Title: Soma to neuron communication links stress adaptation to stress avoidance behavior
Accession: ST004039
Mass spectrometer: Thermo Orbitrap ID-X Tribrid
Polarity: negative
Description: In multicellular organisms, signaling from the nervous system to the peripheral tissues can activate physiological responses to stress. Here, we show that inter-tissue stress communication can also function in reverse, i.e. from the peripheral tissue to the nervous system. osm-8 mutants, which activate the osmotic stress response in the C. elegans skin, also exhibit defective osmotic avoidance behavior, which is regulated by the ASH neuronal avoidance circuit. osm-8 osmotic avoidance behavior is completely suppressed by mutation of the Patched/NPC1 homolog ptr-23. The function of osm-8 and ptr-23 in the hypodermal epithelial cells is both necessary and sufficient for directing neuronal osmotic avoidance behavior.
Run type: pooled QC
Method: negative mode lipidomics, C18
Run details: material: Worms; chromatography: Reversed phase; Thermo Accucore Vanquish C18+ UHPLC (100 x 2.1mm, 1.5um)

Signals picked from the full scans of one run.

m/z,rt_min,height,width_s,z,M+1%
648.3878,3.60,1.9e5,8,-,-
704.4137,3.60,1.8e5,15,1,31
367.2849,3.60,1.6e5,38,-,-
660.3878,3.60,1.6e5,8,-,-
722.4246,3.60,1.4e5,8,-,-
663.3571,3.60,1.3e5,6,-,-
550.3147,3.60,1.2e5,12,-,-
343.2487,3.60,1.2e5,21,-,-
927.5425,3.60,1.0e5,18,-,-
397.2955,3.60,1.0e5,26,-,-
932.5274,3.60,1.0e5,12,-,-
641.4633,3.60,1.0e5,9,-,-
569.1368,3.60,9.1e4,12,-,-
439.3060,3.60,8.4e4,24,-,-
541.4109,3.60,8.1e4,40,-,-
545.3329,3.60,7.9e4,14,-,-
625.4682,3.60,7.9e4,41,-,-
419.2647,3.60,7.0e4,17,-,-
290.1326,3.60,6.7e4,9,-,-
398.3354,3.60,6.3e4,14,-,-
270.2154,3.60,5.3e4,29,-,-
567.3898,3.60,5.2e4,11,-,-
706.4296,3.63,2.2e5,12,-,-
425.3269,3.63,2.2e5,40,1,30
453.3581,3.63,1.9e5,20,-,-
355.2850,3.63,1.8e5,35,-,-
441.3582,3.63,1.6e5,17,-,-
259.0821,3.63,1.2e5,73,-,-
525.3793,3.63,1.2e5,14,-,-
329.2333,3.63,1.2e5,52,-,-
469.3532,3.63,1.1e5,40,-,-
602.3461,3.63,1.1e5,9,-,-
548.2967,3.63,9.9e4,11,-,-
483.4052,3.63,9.9e4,32,-,-
840.4652,3.63,9.9e4,23,-,-
475.2181,3.63,9.4e4,163,-,-
745.4486,3.63,9.2e4,11,-,-
311.1862,3.63,9.1e4,99,-,-
951.5418,3.63,9.0e4,11,-,-
595.4578,3.63,8.9e4,21,-,-
